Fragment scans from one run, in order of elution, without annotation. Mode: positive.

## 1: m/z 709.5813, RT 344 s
709.583 = 1000, 650.510 = 271,
650.488 = 50, 526.525 = 135,
184.069 = 27

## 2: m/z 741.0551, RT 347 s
741.053 = 1000, 725.549 = 909,
704.580 = 372, 703.581 = 557,
703.553 = 325, 682.469 = 640,
666.487 = 181, 558.458 = 83,
542.497 = 245, 184.069 = 142

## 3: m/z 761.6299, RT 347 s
703.576 = 1000, 184.074 = 275

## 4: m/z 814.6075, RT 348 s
756.554 = 1000, 629.547 = 29,
627.532 = 25, 184.074 = 116

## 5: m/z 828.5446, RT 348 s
828.555 = 1000, 810.572 = 54,
769.485 = 125, 769.453 = 40,
645.509 = 55, 645.487 = 82,
645.462 = 36, 184.063 = 13,
86.096 = 18

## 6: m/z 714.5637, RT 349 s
714.557 = 520, 704.608 = 104,
704.587 = 115, 703.581 = 1000,
667.494 = 32, 666.497 = 127,
666.473 = 217, 573.488 = 870,
573.462 = 44, 542.499 = 239,
280.261 = 93, 184.074 = 373

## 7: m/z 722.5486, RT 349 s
722.553 = 1000, 693.017 = 94,
682.462 = 27, 521.512 = 24,
520.517 = 44, 520.492 = 24,
503.506 = 6, 502.504 = 109,
462.787 = 28, 280.261 = 37,
184.072 = 14, 118.920 = 6,
86.101 = 7

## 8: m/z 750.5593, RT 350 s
750.567 = 1000, 703.593 = 77,
609.499 = 14, 184.076 = 234

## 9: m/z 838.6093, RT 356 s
820.635 = 48, 780.557 = 1000,
653.549 = 271, 184.075 = 125

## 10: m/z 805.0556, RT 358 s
746.485 = 143, 745.480 = 821,
622.492 = 101, 621.485 = 1000,
600.504 = 26, 599.505 = 172,
465.239 = 44, 184.072 = 65,
146.983 = 87

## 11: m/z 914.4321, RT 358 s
914.425 = 687, 869.418 = 76,
869.375 = 1000, 856.578 = 64,
829.565 = 63, 791.299 = 26,
783.568 = 148, 782.606 = 26,
782.584 = 89, 751.327 = 60,
751.300 = 51, 751.250 = 43,
673.255 = 24, 637.571 = 31,
284.020 = 21, 119.090 = 24

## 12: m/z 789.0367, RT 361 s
789.044 = 1000, 782.595 = 90,
782.558 = 204, 730.600 = 713,
729.526 = 75, 729.491 = 165,
647.506 = 108, 647.490 = 148,
605.511 = 115, 604.534 = 97,
603.534 = 260, 599.516 = 155,
599.492 = 198, 502.331 = 275,
500.319 = 117, 478.325 = 77,
185.075 = 81, 184.073 = 631

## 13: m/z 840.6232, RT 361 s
840.625 = 245, 782.570 = 1000,
184.073 = 146

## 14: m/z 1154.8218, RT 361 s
1154.833 = 1000, 1128.360 = 14,
829.563 = 69, 828.553 = 47,
804.570 = 27, 802.049 = 12,
798.595 = 12, 778.563 = 16,
778.505 = 12, 769.495 = 20,
752.580 = 151, 751.574 = 211,
751.542 = 13, 729.585 = 15,
725.568 = 37, 692.501 = 88,
568.517 = 30, 568.505 = 14

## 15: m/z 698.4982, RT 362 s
681.483 = 1000, 681.440 = 171,
638.165 = 55, 119.086 = 355

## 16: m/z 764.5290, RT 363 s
706.553 = 75, 706.529 = 44,
623.506 = 1000, 579.538 = 30,
339.292 = 47, 337.278 = 32,
184.073 = 319

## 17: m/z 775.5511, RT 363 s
775.554 = 1000, 717.611 = 96,
634.939 = 39, 623.516 = 52,
526.334 = 35, 502.325 = 35,
478.334 = 34, 313.285 = 9,
187.081 = 28, 184.074 = 127,
125.005 = 6

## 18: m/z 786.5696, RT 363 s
784.138 = 43, 766.529 = 63,
743.498 = 62, 727.475 = 517,
726.551 = 41, 645.506 = 203,
603.505 = 131, 187.089 = 42,
186.075 = 119, 185.078 = 208,
184.074 = 1000, 125.000 = 111

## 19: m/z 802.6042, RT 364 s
802.601 = 1000, 784.590 = 44,
744.560 = 574, 743.462 = 598,
661.935 = 27, 619.471 = 783,
597.485 = 140, 184.073 = 351,
146.981 = 60

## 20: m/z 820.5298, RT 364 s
820.531 = 1000, 761.498 = 13,
761.456 = 119, 733.575 = 38,
733.560 = 19, 732.567 = 32,
184.073 = 27, 162.953 = 21

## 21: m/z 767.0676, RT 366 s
767.071 = 197, 758.568 = 107,
751.597 = 35, 734.574 = 58,
733.557 = 79, 732.594 = 35,
732.543 = 197, 729.601 = 58,
727.576 = 148, 727.550 = 35,
705.592 = 177, 668.489 = 58,
645.510 = 41, 625.512 = 170,
624.525 = 81, 581.549 = 47,
185.077 = 70, 184.073 = 1000

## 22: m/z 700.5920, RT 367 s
682.562 = 1000, 538.523 = 56,
520.510 = 447, 504.515 = 23,
502.499 = 117, 490.501 = 20,
282.280 = 45, 264.269 = 498,
252.271 = 39

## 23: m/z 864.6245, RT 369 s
864.626 = 202, 806.571 = 1000,
184.073 = 130

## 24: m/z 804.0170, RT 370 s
784.575 = 319, 783.570 = 777,
782.566 = 695, 780.560 = 57,
758.591 = 147, 745.480 = 770,
720.558 = 69, 621.486 = 747,
599.504 = 106, 185.079 = 85,
184.074 = 1000, 146.980 = 29,
125.000 = 32, 86.099 = 24

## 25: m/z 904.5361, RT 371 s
904.539 = 1000, 887.556 = 61,
887.436 = 46, 887.379 = 133,
844.546 = 44, 844.505 = 104,
806.582 = 14, 806.538 = 43,
627.539 = 13, 627.529 = 89,
478.318 = 45

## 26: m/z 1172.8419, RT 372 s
1172.846 = 822, 829.574 = 36,
806.562 = 118, 805.602 = 28,
805.550 = 300, 804.553 = 688,
783.571 = 278, 782.572 = 1000,
781.570 = 78, 781.537 = 95,
780.579 = 57, 780.552 = 270,
759.569 = 102, 758.569 = 340,
745.468 = 88, 622.499 = 22,
597.504 = 30, 184.074 = 155

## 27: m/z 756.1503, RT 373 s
738.613 = 42, 185.082 = 37,
184.073 = 1000, 124.999 = 37

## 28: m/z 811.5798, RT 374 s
794.577 = 62, 782.572 = 217,
611.558 = 68, 187.078 = 40,
186.078 = 252, 185.077 = 339,
184.073 = 1000, 125.003 = 49,
86.098 = 44

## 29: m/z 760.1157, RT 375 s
186.078 = 28, 185.076 = 230,
184.073 = 1000, 125.000 = 55,
86.098 = 24

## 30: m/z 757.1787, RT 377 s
496.324 = 72, 185.078 = 119,
184.073 = 1000, 124.998 = 26

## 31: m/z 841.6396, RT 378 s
783.570 = 273, 782.584 = 24,
758.572 = 1000, 656.589 = 27,
656.556 = 34, 184.072 = 178

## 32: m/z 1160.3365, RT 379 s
1160.334 = 717, 805.558 = 114,
804.600 = 43, 804.552 = 424,
784.598 = 24, 782.570 = 368,
781.561 = 237, 781.506 = 43,
780.555 = 1000, 759.579 = 129,
758.567 = 449, 745.465 = 62,
722.476 = 35, 721.477 = 67,
621.479 = 28, 598.490 = 47,
575.487 = 55, 184.073 = 108

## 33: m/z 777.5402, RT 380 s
777.541 = 1000, 758.570 = 38,
737.443 = 40, 718.472 = 14,
713.421 = 18, 650.428 = 13,
649.417 = 46, 640.279 = 9,
637.416 = 13, 605.579 = 8,
605.553 = 55, 576.515 = 8,
575.500 = 85, 509.307 = 8,
502.332 = 176, 478.330 = 117,
478.302 = 8, 184.071 = 32

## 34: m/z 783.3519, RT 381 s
185.077 = 102, 184.074 = 1000,
125.001 = 30

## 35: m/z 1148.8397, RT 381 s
1148.840 = 882, 1145.208 = 32,
808.569 = 47, 784.577 = 53,
782.543 = 30, 781.555 = 438,
780.556 = 1000, 773.580 = 26,
760.579 = 46, 759.579 = 359,
759.537 = 23, 758.571 = 883,
721.475 = 127, 598.495 = 35,
597.477 = 58, 575.516 = 23,
184.072 = 101

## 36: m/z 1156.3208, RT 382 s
1156.333 = 1000, 777.547 = 40,
762.612 = 8, 761.601 = 46,
760.582 = 40, 759.579 = 162,
759.546 = 8, 758.604 = 50,
758.567 = 81, 575.528 = 28,
502.345 = 16, 502.324 = 11,
185.082 = 10, 184.074 = 22

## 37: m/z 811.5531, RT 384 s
186.077 = 166, 185.077 = 257,
184.073 = 1000

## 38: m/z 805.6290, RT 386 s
805.633 = 216, 786.578 = 72,
786.567 = 23, 785.586 = 1000,
784.586 = 978, 780.560 = 114,
760.575 = 90, 759.577 = 22,
747.589 = 161, 747.566 = 156,
746.488 = 441, 622.485 = 355,
622.452 = 30, 621.503 = 149,
606.539 = 30, 605.550 = 30,
185.076 = 49, 184.073 = 643

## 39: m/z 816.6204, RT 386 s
808.578 = 27, 758.571 = 1000,
675.531 = 65, 184.073 = 294

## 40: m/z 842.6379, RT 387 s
842.634 = 233, 784.586 = 1000,
184.073 = 130

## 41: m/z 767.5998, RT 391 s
626.524 = 502, 625.519 = 40,
527.335 = 26, 526.331 = 22,
339.292 = 27, 185.077 = 142,
184.074 = 1000, 125.000 = 31

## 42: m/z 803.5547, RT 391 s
803.559 = 1000, 784.581 = 22,
690.301 = 57, 601.520 = 85,
528.344 = 151, 522.313 = 18,
504.345 = 52, 502.339 = 23,
478.349 = 11, 478.328 = 94,
184.072 = 52

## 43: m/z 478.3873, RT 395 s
478.394 = 866, 460.173 = 36,
88.114 = 1000

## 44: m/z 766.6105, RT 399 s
625.520 = 404, 526.333 = 37,
184.074 = 1000, 124.999 = 27

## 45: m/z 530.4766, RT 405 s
495.447 = 1000, 313.269 = 340,
285.250 = 278, 257.216 = 549

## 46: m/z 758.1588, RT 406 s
184.074 = 1000, 125.003 = 23

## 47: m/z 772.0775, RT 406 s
772.069 = 47, 761.587 = 178,
760.590 = 201, 723.489 = 87,
599.505 = 23, 186.078 = 28,
185.076 = 111, 184.073 = 1000,
125.001 = 31

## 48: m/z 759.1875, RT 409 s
185.077 = 79, 184.073 = 1000,
125.000 = 37

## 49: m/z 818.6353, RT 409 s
810.599 = 42, 786.602 = 25,
760.586 = 1000, 759.526 = 27,
184.073 = 593

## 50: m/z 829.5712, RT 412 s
811.682 = 128, 811.641 = 67,
811.592 = 34, 771.605 = 110,
688.273 = 52, 687.439 = 90,
526.328 = 168, 506.366 = 231,
185.078 = 59, 184.075 = 1000,
125.005 = 31

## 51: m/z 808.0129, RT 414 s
788.621 = 138, 788.596 = 123,
787.646 = 46, 787.601 = 1000,
786.653 = 115, 786.599 = 725,
786.552 = 46, 749.506 = 180,
625.510 = 219, 185.076 = 45,
184.074 = 655

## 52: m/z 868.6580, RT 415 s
868.647 = 255, 810.599 = 1000,
184.073 = 107

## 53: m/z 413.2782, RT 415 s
413.283 = 236, 323.239 = 60,
323.220 = 70, 321.209 = 45,
320.205 = 210, 320.191 = 153,
319.196 = 1000, 319.170 = 30,
301.127 = 29, 163.017 = 113,
86.098 = 26

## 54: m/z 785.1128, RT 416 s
783.567 = 20, 782.581 = 26,
185.075 = 64, 184.073 = 1000,
124.999 = 26

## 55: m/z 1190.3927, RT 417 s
1190.384 = 721, 810.601 = 22,
809.590 = 146, 808.587 = 1000,
788.600 = 50, 787.602 = 179,
786.603 = 879, 749.515 = 63,
749.492 = 46, 625.515 = 59,
502.329 = 30, 184.073 = 105

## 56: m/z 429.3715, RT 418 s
429.378 = 1000, 324.992 = 62,
201.126 = 37, 191.112 = 90,
173.096 = 23, 165.091 = 215,
163.111 = 72, 149.095 = 32

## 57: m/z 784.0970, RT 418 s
185.076 = 59, 184.073 = 1000,
125.001 = 33

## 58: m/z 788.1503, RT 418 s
185.077 = 194, 184.074 = 1000,
125.000 = 44

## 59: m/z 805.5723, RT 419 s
805.576 = 1000, 786.597 = 29,
765.476 = 66, 758.566 = 9,
746.544 = 14, 746.511 = 14,
718.570 = 9, 666.284 = 13,
663.452 = 77, 622.501 = 21,
603.532 = 84, 506.361 = 113,
504.307 = 11, 502.330 = 145,
184.080 = 8, 184.074 = 32

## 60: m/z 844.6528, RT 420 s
844.650 = 264, 786.602 = 1000,
184.074 = 150

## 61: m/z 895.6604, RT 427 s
837.618 = 521, 836.579 = 29,
812.666 = 91, 812.620 = 1000,
794.601 = 74, 184.074 = 191

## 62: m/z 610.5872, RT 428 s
610.594 = 1000, 593.510 = 175,
575.501 = 378, 575.475 = 58,
355.080 = 30, 339.282 = 162,
338.273 = 162, 337.269 = 73,
313.263 = 14, 312.271 = 42,
312.250 = 57, 264.266 = 75,
203.177 = 34, 59.064 = 248

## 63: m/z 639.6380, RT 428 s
639.642 = 1000, 552.538 = 223,
534.529 = 240, 534.507 = 133,
264.272 = 103, 88.114 = 386

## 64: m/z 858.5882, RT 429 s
858.598 = 1000, 855.840 = 6,
800.636 = 8, 799.525 = 138,
798.522 = 12, 770.561 = 6,
758.567 = 8, 675.568 = 6,
675.532 = 151, 653.567 = 12,
184.070 = 19

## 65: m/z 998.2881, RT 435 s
998.291 = 1000, 963.259 = 91,
947.222 = 9, 519.144 = 32,
503.114 = 88, 445.121 = 116,
429.087 = 158, 415.041 = 6,
371.101 = 171, 355.071 = 185,
341.022 = 63, 297.080 = 10,
295.106 = 6, 281.053 = 67,
266.999 = 27, 223.063 = 12,
221.085 = 10

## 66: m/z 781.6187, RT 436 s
781.616 = 1000, 722.545 = 194,
722.467 = 14, 640.583 = 46,
640.554 = 7, 638.549 = 8,
598.550 = 125, 598.493 = 13,
580.542 = 8, 390.305 = 9,
389.293 = 7, 184.077 = 22,
146.978 = 6

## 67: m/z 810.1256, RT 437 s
807.643 = 64, 807.604 = 64,
785.663 = 63, 784.579 = 84,
775.511 = 50, 750.588 = 87,
750.569 = 167, 750.521 = 186,
627.527 = 102, 626.579 = 162,
626.523 = 158, 625.556 = 57,
624.582 = 45, 185.079 = 74,
184.073 = 1000, 124.999 = 44

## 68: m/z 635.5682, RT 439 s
618.545 = 36, 618.516 = 368,
600.507 = 1000, 599.506 = 43,
354.291 = 21, 340.298 = 52,
339.291 = 54, 338.280 = 162,
337.276 = 154, 336.262 = 39,
264.248 = 24, 262.227 = 25

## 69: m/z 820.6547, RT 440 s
818.013 = 27, 807.636 = 32,
762.600 = 1000, 761.532 = 67,
184.074 = 433

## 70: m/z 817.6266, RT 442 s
759.634 = 445, 759.608 = 603,
759.582 = 760, 759.553 = 577,
758.597 = 419, 758.570 = 288,
758.539 = 105, 751.508 = 209,
634.614 = 431, 628.582 = 95,
610.592 = 282, 584.580 = 80,
186.079 = 123, 184.074 = 1000

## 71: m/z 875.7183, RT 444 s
875.723 = 112, 788.619 = 1000,
184.074 = 118

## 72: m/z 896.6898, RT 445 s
896.678 = 490, 838.636 = 1000,
811.605 = 33, 184.073 = 107

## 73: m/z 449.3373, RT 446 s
449.339 = 1000, 419.344 = 50,
419.308 = 414, 59.064 = 678

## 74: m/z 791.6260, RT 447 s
791.626 = 1000, 186.078 = 29,
185.077 = 40, 184.073 = 108

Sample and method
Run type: pooled QC
Method: QTOF positive mode
Project: Metabolomics Workbench ST000777 - GNPS - Metabolic Adaptations to Chronic and Acute Exercise in Overweight Adults (ATX-Study) preliminary data
